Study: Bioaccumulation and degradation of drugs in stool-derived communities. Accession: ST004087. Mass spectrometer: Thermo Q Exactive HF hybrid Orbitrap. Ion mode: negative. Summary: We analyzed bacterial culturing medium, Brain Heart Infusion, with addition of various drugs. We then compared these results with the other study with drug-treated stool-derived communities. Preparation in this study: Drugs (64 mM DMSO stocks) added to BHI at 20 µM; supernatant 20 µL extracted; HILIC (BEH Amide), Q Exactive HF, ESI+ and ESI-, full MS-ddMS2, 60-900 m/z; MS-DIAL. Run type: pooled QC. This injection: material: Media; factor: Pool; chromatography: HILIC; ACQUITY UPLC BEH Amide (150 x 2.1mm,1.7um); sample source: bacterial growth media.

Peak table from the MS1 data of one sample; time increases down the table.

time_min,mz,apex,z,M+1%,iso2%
2.94,274.1046,1.0e6,-,-,-
2.94,369.0582,7.9e5,-,-,-
2.94,383.0590,5.6e5,-,-,-
2.94,433.1577,3.5e5,-,-,-
2.94,404.1311,2.3e5,-,-,-
2.94,297.0828,2.2e5,-,-,-
2.94,479.1456,1.3e5,-,-,-
2.94,268.0553,6.1e5,-,-,-
2.94,673.2701,5.9e5,1,32,-
2.94,362.1210,3.8e5,-,-,-
2.94,543.1705,3.6e5,-,-,-
2.94,114.0552,1.4e5,-,-,-
2.95,176.0559,1.4e6,1,9,-
2.95,393.2219,1.3e6,-,-,-
2.95,469.2782,1.3e6,1,25,-
2.95,309.1319,1.2e6,-,-,-
2.95,246.0731,1.2e6,1,9,15
2.95,445.1929,1.2e6,-,-,-
2.95,308.0989,1.1e6,1,12,-
2.95,174.1009,1.1e6,-,-,-
2.95,259.1049,1.1e6,-,-,-
2.95,188.0672,1.0e6,-,-,-
2.95,567.3338,8.1e5,-,-,-
2.95,266.0883,7.8e5,1,20,-
2.95,180.1478,7.6e5,-,-,-
2.95,195.0506,7.5e5,-,-,-
2.95,242.1509,7.5e5,-,-,-
2.95,156.0771,7.3e5,-,-,-
2.95,619.3051,7.0e5,-,-,-
2.95,155.0590,6.5e5,-,-,-
2.95,444.2465,5.2e5,-,-,-
2.95,236.0774,4.3e5,-,-,-
2.95,420.1745,4.1e5,-,-,-
2.95,93.0449,3.6e5,-,-,-
2.95,317.1103,3.2e5,-,-,-
2.95,61.9874,3.2e5,-,-,-
2.95,250.0932,2.9e5,-,-,-
2.95,165.0398,2.6e5,-,-,-
2.95,673.3171,2.5e5,-,-,-
2.95,430.2310,2.5e5,-,-,-
2.95,351.1410,2.3e5,-,-,-
2.95,137.0349,2.3e5,-,-,-
2.95,110.0715,2.2e5,-,-,-
2.95,307.1148,2.0e5,-,-,-
2.95,132.0026,1.9e5,-,-,-
2.95,375.1524,1.4e5,-,-,-
2.96,331.1989,1.4e6,1,18,-
2.96,333.1417,1.4e6,1,14,-
2.96,373.2093,1.3e6,1,15,-
2.96,292.1152,9.7e5,-,-,-
2.96,345.2144,8.4e5,-,-,-
2.96,190.0716,6.7e5,-,-,-
2.96,239.1148,6.2e5,-,-,-
2.96,472.2049,5.7e5,-,-,-
2.96,280.1039,4.8e5,-,-,-
2.96,289.1155,4.8e5,-,-,-
2.96,505.1791,3.7e5,1,22,-
2.96,331.1259,3.4e5,-,-,-
2.96,376.1016,3.3e5,-,-,-
2.96,372.2256,3.3e5,-,-,-
2.96,367.1359,3.1e5,-,-,-
2.96,387.1524,3.0e5,-,-,-
2.96,402.2360,2.2e5,-,-,-
2.96,531.2789,2.2e5,-,-,-
2.96,379.1360,2.1e5,-,-,-
2.96,455.2628,1.7e5,-,-,-
2.96,459.2579,1.7e5,-,-,-
2.96,108.0559,1.7e5,-,-,-
2.96,429.2469,1.5e5,-,-,-
2.96,397.1840,1.5e5,-,-,-
2.96,132.9226,1.4e5,-,-,-
2.96,105.0185,1.4e5,-,-,-
2.96,405.1624,1.2e5,-,-,-
2.97,260.0889,1.5e6,1,11,-
2.97,211.0833,1.1e6,1,10,-
2.97,243.0621,9.8e5,1,13,-
2.97,171.0406,8.2e5,-,-,-
2.97,215.0671,7.9e5,1,11,-
2.97,115.9199,7.7e5,-,-,-
2.97,287.1725,7.7e5,-,-,-
2.97,290.0994,7.3e5,-,-,-
2.97,388.1474,6.8e5,-,-,-
2.97,406.2197,5.8e5,-,-,-
2.97,325.1616,5.6e5,-,-,-
2.97,162.0402,5.2e5,-,-,-
2.97,320.1100,4.5e5,-,-,-
2.97,358.2097,4.4e5,-,-,-
2.97,153.1478,4.4e5,-,-,-
2.97,359.1938,4.3e5,-,-,-
2.97,460.2418,3.7e5,-,-,-
2.97,492.2945,3.6e5,-,-,-
2.97,340.1628,2.9e5,-,-,-
2.97,382.1735,2.9e5,-,-,-
2.97,326.1471,2.8e5,-,-,-
2.97,146.0945,2.6e5,-,-,-
2.97,485.2008,2.5e5,-,-,-
2.97,305.0181,2.3e5,-,-,-
2.97,276.0838,2.2e5,-,-,-
2.97,135.0291,2.1e5,-,-,-
2.97,388.2204,2.1e5,-,-,-
2.97,444.1741,1.9e5,-,-,-
2.97,420.2356,1.9e5,-,-,-
2.97,248.0889,1.8e5,-,-,-
2.97,423.6646,1.6e5,-,-,-
2.97,349.1365,1.6e5,-,-,-
2.97,611.0434,1.4e5,-,-,-
2.97,425.1793,1.4e5,-,-,-
2.97,313.1882,1.4e5,-,-,-
2.97,473.2734,1.3e5,-,-,-
2.97,116.9277,1.0e6,-,-,-
2.97,100.9327,6.8e5,-,-,-
2.97,337.1254,6.2e5,-,-,-
2.97,361.1367,4.7e5,-,-,-
2.97,460.2237,4.5e5,1,26,-
2.97,347.1209,3.9e5,1,17,-
2.97,245.0891,3.3e5,-,-,-
2.97,365.1202,2.7e5,-,-,-
2.97,391.1474,2.2e5,-,-,-
2.97,357.1040,2.1e5,-,-,-
2.97,317.1830,1.9e5,-,-,-
2.97,318.0944,1.7e5,-,-,-
2.97,390.1158,1.7e5,-,-,-
2.97,474.2571,1.7e5,-,-,-
2.97,403.1471,1.5e5,-,-,-
2.97,293.0489,1.5e5,-,-,-
2.97,479.1997,1.5e5,-,-,-
2.97,529.7003,1.5e5,-,-,-
2.97,428.2264,1.4e5,-,-,-
2.98,244.1415,1.4e6,-,-,-
2.98,283.1049,1.3e6,-,-,-
2.98,294.0832,9.7e5,1,10,-
2.98,491.1634,8.7e5,1,20,-
2.98,348.1049,6.4e5,-,-,-
2.98,497.1022,4.6e5,-,-,-
2.98,395.1307,2.2e5,-,-,-
2.98,417.1032,1.3e5,-,-,-
2.99,282.1209,9.7e5,1,12,-
2.99,229.0464,3.9e5,-,-,-
2.99,462.1845,3.5e5,-,-,-
2.99,519.1583,2.9e5,1,29,-
2.99,316.1151,2.3e5,-,-,-
2.99,312.1315,1.5e5,-,-,-
2.99,520.7498,1.3e5,2,63,-
2.99,306.0944,1.3e5,-,-,-
2.99,314.0552,1.2e5,-,-,-
2.99,247.0572,1.5e6,1,7,-
2.99,245.1255,7.6e5,1,12,-
2.99,274.1521,6.0e5,-,-,-
2.99,345.1782,3.6e5,1,19,-
2.99,217.1191,2.9e5,-,-,-
2.99,532.2375,2.8e5,1,30,-
2.99,490.1792,2.3e5,-,-,-
2.99,242.0781,2.2e5,-,-,-
2.99,681.1782,1.9e5,-,-,-
2.99,386.2775,1.5e5,-,-,-
2.99,540.1720,1.5e5,-,-,-
3.00,201.0513,4.5e5,-,-,-
3.00,317.1467,4.3e5,-,-,-
3.00,404.1425,2.9e5,1,19,-
3.00,224.0675,2.8e5,-,-,-
3.00,660.8090,1.9e5,2,78,-
3.00,538.7060,1.4e5,-,-,-
3.00,704.2388,1.4e5,-,-,-
3.00,336.0420,1.2e5,-,-,-
3.01,230.1257,5.4e5,1,10,-
3.01,191.0283,3.1e5,-,-,-
3.01,374.1319,2.9e5,-,-,-
3.01,304.5261,1.8e5,-,-,-
3.01,610.0599,1.5e5,-,-,-
3.01,414.2839,1.3e5,-,-,-
3.01,473.0917,1.3e5,-,-,-
3.02,202.1193,1.4e6,1,11,-
3.02,269.0893,6.5e5,1,11,-
3.02,335.1575,6.5e5,1,11,-
3.02,302.1471,6.5e5,1,11,-
3.02,268.1053,3.1e5,-,-,-
3.02,652.3435,2.4e5,1,29,-
3.02,303.1675,2.4e5,-,-,-
3.02,521.7389,2.3e5,2,59,-
3.02,361.0449,1.9e5,-,-,-
3.02,228.0625,1.9e5,-,-,-
3.02,161.0925,1.7e5,-,-,-
3.02,359.1687,1.7e5,-,-,-
3.02,650.0663,1.6e5,-,-,-
3.02,260.1366,5.0e5,-,-,-
3.02,273.1570,4.9e5,1,13,-
3.02,324.5293,4.4e5,2,26,-
3.02,203.1033,3.6e5,-,-,-
3.02,246.0732,3.2e5,-,-,-
3.02,191.0113,2.9e5,-,-,-
3.02,487.2105,1.8e5,2,33,-
3.02,620.2182,1.5e5,-,-,-
3.02,191.0056,1.4e5,-,-,-
3.02,477.1478,1.3e5,-,-,-
3.03,549.2168,1.5e6,1,26,5
3.03,301.1631,6.3e5,1,9,-
3.03,395.2414,4.4e5,1,21,-
3.03,288.1316,4.1e5,-,-,-
3.03,191.0089,3.0e5,-,-,-
3.03,589.2799,3.0e5,2,65,-
